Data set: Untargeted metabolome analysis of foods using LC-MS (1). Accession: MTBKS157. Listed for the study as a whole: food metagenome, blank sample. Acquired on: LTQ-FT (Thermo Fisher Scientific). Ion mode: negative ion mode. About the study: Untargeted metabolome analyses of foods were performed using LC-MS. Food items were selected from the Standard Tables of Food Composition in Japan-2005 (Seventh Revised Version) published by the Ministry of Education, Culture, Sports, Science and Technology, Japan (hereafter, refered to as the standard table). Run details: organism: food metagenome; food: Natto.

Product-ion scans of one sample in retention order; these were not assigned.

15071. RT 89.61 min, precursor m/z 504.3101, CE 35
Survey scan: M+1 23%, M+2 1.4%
<pre>
(279.2438) 100
(224.1515) 2
(242.0303) 1
</pre>

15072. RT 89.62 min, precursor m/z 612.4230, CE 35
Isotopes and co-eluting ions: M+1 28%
<pre>
(396.2787) 100
(594.3961) 65
(354.3260) 62
(576.4914) 32
(414.3185) 17
(241.1891) 8
(223.1820) 7
(208.2384) 6
(352.3656) 6
(283.0735) 6
(427.3371) 4
(180.0123) 4
(370.3293) 4
(481.3751) 3
(465.4928) 3
(455.3237) 2
(336.1255) 2
(243.2904) 2
(292.1163) 1
(171.9644) 1
(396.9018) 1
</pre>

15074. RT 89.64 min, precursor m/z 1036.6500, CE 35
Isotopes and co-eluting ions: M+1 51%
<pre>
(1018.6178) 100
(1017.6138) 44
(795.5160) 40
(813.5549) 24
(694.6599) 17
(794.5538) 17
(796.5441) 11
(1000.6956) 10
(812.5167) 9
(452.4203) 8
(814.5682) 5
(776.5167) 4
(339.3383) 3
(777.5113) 3
(999.9164) 3
(665.6064) 2
(791.4840) 2
(453.3708) 2
(861.7396) 2
(693.5596) 2
(792.4395) 2
(778.5215) 1
(683.6184) 1
(905.4790) 1
(470.4488) 1
(323.2348) 1
(471.5000) 1
</pre>

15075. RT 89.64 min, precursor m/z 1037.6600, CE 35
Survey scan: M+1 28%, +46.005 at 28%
<pre>
(1018.6613) 100
(1019.6173) 50
(694.5957) 17
(1000.6383) 10
(796.5680) 10
(695.6561) 8
(452.4197) 7
(795.5840) 6
(1001.6479) 6
(814.5531) 6
(794.5808) 4
(339.2912) 3
(813.5908) 3
(776.5293) 3
(665.5706) 2
(792.5394) 2
(861.6373) 2
(453.4290) 2
(777.5451) 2
(797.5032) 2
(683.4904) 1
</pre>

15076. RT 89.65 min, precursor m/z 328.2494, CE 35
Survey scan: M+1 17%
<pre>
(298.3434) 100
(280.2361) 9
(266.3056) 7
(241.2757) 2
(103.9301) 2
</pre>

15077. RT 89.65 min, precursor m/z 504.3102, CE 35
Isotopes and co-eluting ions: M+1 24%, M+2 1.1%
<pre>
(279.2455) 100
(224.1914) 2
(242.2176) 1
</pre>

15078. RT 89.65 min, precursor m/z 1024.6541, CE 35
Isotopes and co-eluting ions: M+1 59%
<pre>
(1007.6334) 100
(1008.6298) 49
(683.5863) 9
(989.6482) 8
(990.6438) 4
(684.5784) 4
(781.5570) 4
(837.5428) 4
(682.5862) 4
(452.3730) 3
(339.2895) 3
(453.4232) 3
(855.5597) 2
(838.5597) 2
(819.6207) 2
(340.3650) 2
(850.6333) 2
(780.7246) 2
(894.6323) 2
(666.5337) 1
(795.6244) 1
(820.6270) 1
(782.6400) 1
(665.5428) 1
(856.6530) 1
(836.6296) 1
</pre>

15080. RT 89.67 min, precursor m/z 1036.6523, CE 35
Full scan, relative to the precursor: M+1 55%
<pre>
(1019.6575) 100
(1018.6289) 91
(694.5458) 22
(695.5280) 14
(1000.8164) 14
(1001.6456) 12
(452.3510) 9
(796.4729) 6
(795.5035) 5
(339.3341) 5
(794.5819) 5
(797.4565) 4
(814.4823) 4
(453.4162) 4
(792.5018) 3
(777.4108) 3
(665.5717) 3
(813.5654) 2
(776.5220) 2
(815.5638) 2
(862.7833) 2
(340.3562) 2
(793.4348) 1
(683.6548) 1
(905.6974) 1
(861.5177) 1
(666.5547) 1
(906.4930) 1
</pre>

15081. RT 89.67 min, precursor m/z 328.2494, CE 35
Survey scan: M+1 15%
<pre>
(298.2867) 100
(254.2826) 9
(280.3311) 7
(103.9421) 2
</pre>

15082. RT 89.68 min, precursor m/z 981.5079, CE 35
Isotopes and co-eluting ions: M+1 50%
<pre>
(893.4031) 100
(935.2073) 29
(851.3943) 15
(833.1995) 5
(962.6080) 2
</pre>

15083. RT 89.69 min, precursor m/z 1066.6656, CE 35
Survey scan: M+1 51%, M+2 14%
<pre>
(1034.5898) 100
(1048.6506) 94
(1016.5718) 40
(794.5690) 20
(812.5909) 15
(1030.5975) 6
(692.5111) 4
(822.4513) 4
(452.4431) 4
(776.6098) 4
(724.4901) 3
(683.4611) 2
(998.5120) 2
(470.5135) 1
(790.4667) 1
(665.6349) 1
(891.5363) 1
</pre>

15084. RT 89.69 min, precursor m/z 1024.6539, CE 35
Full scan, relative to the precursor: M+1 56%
<pre>
(1008.6262) 100
(1007.6592) 65
(990.6965) 9
(683.6024) 9
(684.5587) 6
(989.6077) 5
(682.7133) 4
(837.6348) 4
(339.3252) 3
(452.4120) 3
(453.4688) 3
(780.7051) 3
(781.6036) 2
(838.6759) 2
(819.5216) 2
(820.5872) 2
(340.3214) 2
(782.5892) 2
(855.5502) 2
(895.4994) 2
(666.5098) 1
(454.3304) 1
(851.7057) 1
(972.8169) 1
(850.6584) 1
(856.6466) 1
(836.7996) 1
(665.6710) 1
</pre>

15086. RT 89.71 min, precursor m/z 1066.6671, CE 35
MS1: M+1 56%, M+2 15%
<pre>
(1034.6097) 100
(1048.5635) 87
(1016.5925) 43
(794.6345) 22
(812.5928) 18
(452.4620) 6
(1030.6289) 6
(692.4618) 4
(724.5512) 4
(822.5033) 3
(776.6421) 3
(998.6770) 2
(470.4198) 2
(665.5667) 2
(683.5001) 1
(790.5963) 1
(891.6227) 1
(882.4624) 1
(903.5072) 1
</pre>

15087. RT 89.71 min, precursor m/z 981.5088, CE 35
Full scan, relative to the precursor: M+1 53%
<pre>
(893.4615) 100
(935.2811) 22
(851.2898) 16
(892.8461) 12
(833.3944) 4
(963.5360) 2
(934.5214) 2
(875.4237) 2
(962.3708) 1
(667.6702) 1
</pre>

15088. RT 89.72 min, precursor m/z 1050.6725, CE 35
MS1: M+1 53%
<pre>
(1032.6099) 100
(708.5793) 18
(1014.6895) 13
(452.3545) 5
(776.5613) 4
(794.6085) 4
(339.3652) 3
(665.4996) 3
(875.5011) 2
(806.5552) 1
(323.3472) 1
(683.4951) 1
</pre>

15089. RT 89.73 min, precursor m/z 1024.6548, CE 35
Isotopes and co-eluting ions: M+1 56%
<pre>
(1007.6458) 100
(1008.6316) 78
(989.6481) 9
(683.5721) 8
(990.6805) 8
(684.5496) 5
(837.4946) 5
(781.4684) 4
(682.5990) 4
(339.2874) 3
(453.3937) 3
(452.3722) 3
(855.6135) 3
(838.5839) 3
(819.5015) 2
(850.7139) 2
(340.2537) 2
(894.6476) 2
(780.3937) 2
(666.5867) 2
(820.5233) 2
(856.6284) 1
(782.5966) 1
(665.5227) 1
(895.5902) 1
</pre>

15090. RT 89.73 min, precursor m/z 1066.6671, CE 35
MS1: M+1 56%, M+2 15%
<pre>
(1034.5862) 100
(1035.6006) 86
(1048.6411) 81
(1049.5657) 73
(1016.6163) 34
(1017.6068) 33
(794.5009) 20
(812.4891) 18
(795.5643) 14
(813.5811) 10
(1030.6943) 6
(452.4158) 6
(724.5448) 6
(1031.7517) 5
(692.5571) 5
(822.4282) 5
(823.5392) 3
(693.6576) 3
(776.6442) 3
(470.4997) 3
(725.5649) 3
(453.4628) 2
(891.6361) 2
(683.5633) 2
(777.6477) 2
(791.5500) 2
(999.7373) 1
(790.4801) 1
</pre>

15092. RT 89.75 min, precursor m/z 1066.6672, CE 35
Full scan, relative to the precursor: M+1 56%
<pre>
(1034.5923) 100
(1048.5825) 86
(1016.6489) 38
(794.4707) 22
(812.5751) 14
(452.3474) 7
(1030.6398) 6
(724.4645) 5
(822.3428) 4
(692.5582) 4
(683.5938) 2
(998.6509) 2
(470.3451) 2
(790.5140) 2
(776.5800) 2
(935.6761) 1
(891.5787) 1
(665.5303) 1
</pre>

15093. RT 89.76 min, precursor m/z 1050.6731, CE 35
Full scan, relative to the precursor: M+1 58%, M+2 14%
<pre>
(1032.6899) 100
(708.5584) 19
(1014.6123) 14
(452.4808) 5
(794.5221) 5
(339.3018) 4
(776.6305) 3
(665.5676) 2
(875.6509) 2
(806.6090) 2
(812.4906) 1
(466.4641) 1
(919.5743) 1
</pre>

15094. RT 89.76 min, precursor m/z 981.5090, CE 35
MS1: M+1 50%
<pre>
(893.3691) 100
(851.3416) 17
(935.3611) 15
(934.7523) 3
(962.6519) 2
(833.2759) 2
</pre>

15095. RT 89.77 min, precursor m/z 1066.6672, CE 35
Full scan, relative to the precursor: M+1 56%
<pre>
(1034.6199) 100
(1048.6309) 86
(1035.6526) 72
(1049.7006) 57
(1016.5911) 35
(1017.6360) 27
(794.5333) 22
(812.5500) 18
(795.5439) 13
(813.5331) 10
(822.3771) 6
(724.5363) 6
(452.3356) 5
(1030.6838) 4
(1031.7023) 4
(692.5203) 4
(823.5607) 3
(683.6238) 2
(470.3535) 2
(725.6221) 2
(790.5079) 2
(453.4928) 2
(935.7283) 2
(776.4462) 2
(693.5432) 2
(665.4783) 2
(998.5378) 2
(999.7594) 2
</pre>

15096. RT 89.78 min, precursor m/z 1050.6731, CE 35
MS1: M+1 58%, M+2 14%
<pre>
(1032.6688) 100
(1033.6178) 67
(708.5698) 20
(1014.7230) 14
(709.6782) 10
(1015.7772) 8
(452.3765) 6
(339.3695) 5
(794.5050) 3
(776.5030) 3
(665.4503) 3
(875.6426) 2
(777.5792) 2
(806.5371) 2
(876.7471) 2
(453.4582) 2
(323.1758) 2
(683.5439) 2
(795.6002) 1
(970.5549) 1
(919.6722) 1
(988.7263) 1
(812.5282) 1
(321.2553) 1
</pre>

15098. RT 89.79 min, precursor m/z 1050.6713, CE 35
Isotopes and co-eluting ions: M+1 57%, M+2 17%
<pre>
(1032.6288) 100
(708.5915) 17
(1014.6794) 13
(452.3283) 5
(776.5195) 4
(339.3965) 3
(794.5067) 3
(875.6666) 3
(665.6050) 2
(806.5388) 2
(812.5956) 1
(323.2519) 1
(919.4406) 1
</pre>

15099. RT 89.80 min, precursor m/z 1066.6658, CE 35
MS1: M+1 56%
<pre>
(1034.6954) 100
(1035.6365) 90
(1048.6443) 82
(1049.6394) 81
(1017.6592) 43
(1016.5970) 34
(794.5221) 21
(812.5508) 20
(795.5399) 19
(813.5802) 11
(1030.6449) 6
(1031.6743) 6
(452.4149) 5
(692.5739) 5
(822.5026) 5
(724.5646) 4
(776.6317) 3
(470.4933) 3
(823.5477) 3
(725.5831) 3
(790.4742) 3
(665.4643) 3
(683.5828) 3
(693.5471) 2
(891.6841) 2
(453.5518) 2
(999.7314) 2
(777.6263) 2
</pre>

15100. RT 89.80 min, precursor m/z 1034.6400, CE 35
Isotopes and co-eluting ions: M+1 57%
<pre>
(794.4764) 100
(1016.5908) 82
(812.5361) 52
(776.4870) 11
(452.4271) 6
(692.4430) 5
(998.5847) 5
(470.3999) 5
(790.4601) 3
(683.4698) 2
(665.5844) 2
(903.5482) 1
(568.3593) 1
</pre>

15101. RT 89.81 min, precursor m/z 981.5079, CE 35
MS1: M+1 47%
<pre>
(893.2544) 100
(894.3467) 44
(935.1700) 25
(851.3503) 19
(936.3579) 11
(852.3673) 9
(963.7533) 2
(834.2910) 2
(833.4281) 2
(755.9680) 1
</pre>

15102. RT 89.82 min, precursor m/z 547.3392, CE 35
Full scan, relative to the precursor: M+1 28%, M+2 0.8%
<pre>
(529.3630) 100
(273.1803) 7
(366.3007) 5
(291.2180) 4
(180.1435) 1
</pre>

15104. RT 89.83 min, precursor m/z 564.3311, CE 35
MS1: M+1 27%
<pre>
(504.3610) 100
</pre>

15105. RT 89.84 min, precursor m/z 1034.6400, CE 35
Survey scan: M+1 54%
<pre>
(794.5055) 100
(1016.6257) 91
(812.5044) 54
(776.5500) 12
(692.4553) 6
(452.4874) 6
(790.3895) 4
(470.3185) 4
(998.5801) 3
(665.4777) 3
(859.5178) 2
(683.4878) 2
(637.4106) 1
(568.3308) 1
</pre>

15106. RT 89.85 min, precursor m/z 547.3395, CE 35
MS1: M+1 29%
<pre>
(529.3497) 100
(273.0920) 7
(366.4042) 5
(291.2379) 4
(179.9962) 1
</pre>

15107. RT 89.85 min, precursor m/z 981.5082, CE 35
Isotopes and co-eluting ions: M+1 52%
<pre>
(893.2435) 100
(894.3315) 31
(935.2156) 21
(851.4001) 9
(936.2700) 8
(852.3964) 7
(964.5848) 4
(963.6240) 2
(773.2786) 2
(949.5017) 1
(833.4080) 1
</pre>

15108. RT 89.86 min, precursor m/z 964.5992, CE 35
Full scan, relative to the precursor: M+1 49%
<pre>
(946.5583) 100
(622.5090) 20
(928.5634) 14
(339.3327) 5
(452.4184) 5
(794.5277) 4
(776.4868) 3
(789.5599) 3
(665.4818) 2
(323.2151) 2
(720.5201) 2
(321.3152) 2
(683.5302) 1
</pre>

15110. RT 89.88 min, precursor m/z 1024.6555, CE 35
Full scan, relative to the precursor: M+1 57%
<pre>
(1006.5593) 100
(988.6063) 10
(682.5554) 8
(780.5559) 5
(836.5037) 4
(452.3940) 4
(339.3206) 4
(849.6458) 2
(818.5685) 2
(854.5702) 2
(683.5009) 2
(893.5342) 1
(665.6328) 1
(970.6215) 1
</pre>

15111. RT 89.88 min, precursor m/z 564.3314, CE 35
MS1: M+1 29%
<pre>
(504.3523) 100
</pre>

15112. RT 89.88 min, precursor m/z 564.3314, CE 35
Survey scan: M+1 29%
<pre>
(504.3670) 100
(505.4109) 16
</pre>

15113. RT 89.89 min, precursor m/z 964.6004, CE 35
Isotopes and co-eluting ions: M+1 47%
<pre>
(946.5593) 100
(622.5236) 20
(928.5488) 17
(339.3336) 5
(452.3782) 5
(794.4111) 3
(776.5296) 3
(665.4580) 2
(789.5294) 2
(323.3654) 2
(683.5692) 1
(720.3754) 1
(321.3404) 1
</pre>

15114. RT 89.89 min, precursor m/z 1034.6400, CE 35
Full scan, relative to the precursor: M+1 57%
<pre>
(794.5658) 100
(1016.7017) 93
(812.5210) 46
(776.5549) 10
(452.4118) 8
(692.5934) 6
(998.5972) 5
(1016.0480) 5
(790.5057) 4
(470.4075) 4
(683.4825) 2
(859.6426) 2
(903.4988) 1
(663.4439) 1
(665.5964) 1
</pre>

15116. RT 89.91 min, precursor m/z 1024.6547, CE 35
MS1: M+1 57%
<pre>
(1006.5603) 100
(988.6202) 8
(682.5491) 8
(836.6233) 4
(339.1985) 4
(780.5780) 4
(452.3694) 3
(854.6211) 2
(818.5896) 2
(849.6034) 2
(893.5076) 2
(665.6366) 2
(683.5571) 1
(512.4484) 1
</pre>

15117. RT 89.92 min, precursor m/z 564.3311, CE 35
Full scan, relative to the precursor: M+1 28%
<pre>
(504.3646) 100
</pre>

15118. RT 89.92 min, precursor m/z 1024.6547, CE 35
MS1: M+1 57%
<pre>
(1006.6580) 100
(1007.6307) 61
(682.5720) 9
(988.6665) 8
(989.7150) 6
(683.5536) 6
(452.3946) 5
(780.5377) 4
(836.5903) 4
(339.3468) 4
(849.6168) 3
(854.5482) 2
(665.5782) 2
(818.4948) 2
(837.5651) 2
(893.5161) 2
(781.5991) 2
(819.6039) 2
(850.7321) 1
(855.5992) 1
(794.5195) 1
</pre>

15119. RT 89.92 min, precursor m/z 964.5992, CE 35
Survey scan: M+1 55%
<pre>
(946.5639) 100
(622.5356) 19
(928.5678) 15
(339.3384) 6
(452.3911) 5
(794.5247) 3
(665.5665) 3
(776.5868) 3
(789.5040) 2
(323.2263) 2
(720.4885) 2
(833.4264) 1
</pre>

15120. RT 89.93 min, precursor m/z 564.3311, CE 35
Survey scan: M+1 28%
<pre>
(504.3638) 100
(505.3306) 8
</pre>

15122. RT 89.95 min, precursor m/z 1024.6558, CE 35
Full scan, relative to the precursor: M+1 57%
<pre>
(1006.6003) 100
(682.5760) 9
(988.6289) 9
(836.5135) 5
(452.4091) 4
(780.5311) 4
(339.3870) 3
(818.5637) 3
(849.6763) 3
(683.6390) 2
(854.6130) 2
(665.5862) 2
(893.6128) 1
(794.6880) 1
(776.4799) 1
</pre>

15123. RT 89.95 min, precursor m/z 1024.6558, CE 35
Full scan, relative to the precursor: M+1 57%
<pre>
(1006.6689) 100
(1007.6110) 51
(682.5781) 9
(988.6528) 9
(683.5765) 5
(989.6428) 5
(452.4000) 4
(339.3187) 4
(780.4890) 4
(836.5261) 4
(818.4791) 3
(854.5587) 2
(849.6125) 2
(781.5902) 2
(837.4928) 2
(855.5575) 1
(665.5806) 1
(453.3729) 1
(893.6309) 1
(819.6333) 1
(512.3787) 1
(850.6097) 1
(776.4266) 1
</pre>

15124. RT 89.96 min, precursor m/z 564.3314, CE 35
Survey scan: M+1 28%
<pre>
(504.3956) 100
(505.3928) 14
</pre>

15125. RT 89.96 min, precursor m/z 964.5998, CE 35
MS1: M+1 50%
<pre>
(946.6369) 100
(947.5721) 48
(622.5287) 21
(928.6299) 14
(623.6089) 8
(929.6160) 7
(452.4210) 5
(339.2908) 5
(794.5534) 3
(776.4948) 3
(720.4654) 2
(789.5981) 2
(665.5391) 2
(683.5535) 2
(323.2246) 2
(453.4694) 1
(777.6564) 1
(833.5215) 1
(790.5504) 1
(795.6464) 1
(340.3560) 1
(920.6586) 1
(321.2990) 1
</pre>

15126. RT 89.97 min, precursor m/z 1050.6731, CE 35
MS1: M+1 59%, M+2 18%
<pre>
(1034.6221) 100
(1033.6354) 84
(709.5912) 14
(1016.7080) 14
(710.6382) 9
(1015.6605) 8
(708.6551) 7
(453.4347) 5
(339.3597) 4
(795.5697) 3
(666.5760) 2
(778.6691) 2
(876.6006) 2
(452.4036) 2
(777.5538) 2
(665.4580) 2
(796.6260) 2
(936.5986) 2
(807.4744) 2
(877.6373) 2
(340.3212) 2
(467.5519) 1
(323.3159) 1
(776.6830) 1
(902.5016) 1
</pre>

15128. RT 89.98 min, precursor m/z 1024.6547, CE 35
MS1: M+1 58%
<pre>
(1006.6248) 100
(1007.6346) 68
(682.5535) 11
(989.6064) 7
(988.6031) 7
(683.5682) 6
(836.4744) 6
(452.3685) 5
(780.5539) 5
(339.3501) 5
(837.4753) 3
(854.5581) 3
(665.4724) 2
(818.5393) 2
(781.4896) 2
(849.6580) 2
(893.5544) 2
(819.6655) 2
(453.3942) 1
(855.6029) 1
(666.5548) 1
(850.6796) 1
</pre>

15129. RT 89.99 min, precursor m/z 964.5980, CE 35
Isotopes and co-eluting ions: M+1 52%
<pre>
(946.5928) 100
(947.5596) 49
(622.5414) 22
(928.5508) 13
(929.6771) 7
(623.4545) 7
(339.2835) 6
(452.3536) 5
(794.5828) 3
(665.4819) 3
(789.6240) 2
(323.2515) 2
(776.5755) 2
(720.4191) 2
(683.5131) 2
(453.4979) 1
(777.6408) 1
(795.6210) 1
(321.2322) 1
(833.6506) 1
</pre>

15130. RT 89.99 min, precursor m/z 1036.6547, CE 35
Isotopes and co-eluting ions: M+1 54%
<pre>
(1018.7285) 100
(1017.9551) 20
(1000.6461) 13
(694.6429) 11
(795.4835) 9
(813.5045) 7
(796.4675) 7
(708.6165) 6
(452.3757) 6
(794.5393) 5
(814.4854) 3
(339.2936) 3
(693.4995) 2
(1017.1006) 2
(812.4371) 2
(861.6763) 2
(762.5762) 1
(665.6471) 1
(905.6353) 1
(792.4691) 1
(776.4775) 1
</pre>

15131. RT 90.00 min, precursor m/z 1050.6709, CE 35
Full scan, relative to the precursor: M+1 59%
<pre>
(1033.6401) 100
(1034.6501) 62
(709.5985) 16
(1015.6523) 13
(708.7775) 9
(1016.6372) 7
(710.5587) 6
(339.2928) 4
(777.4817) 3
(452.3895) 3
(453.5270) 2
(340.2566) 2
(795.5836) 2
(936.6414) 2
(778.7136) 2
(796.5175) 2
(807.5797) 1
(876.6484) 1
(794.6860) 1
(665.7451) 1
(666.5470) 1
(454.5432) 1
(1007.5422) 1
(877.7657) 1
</pre>
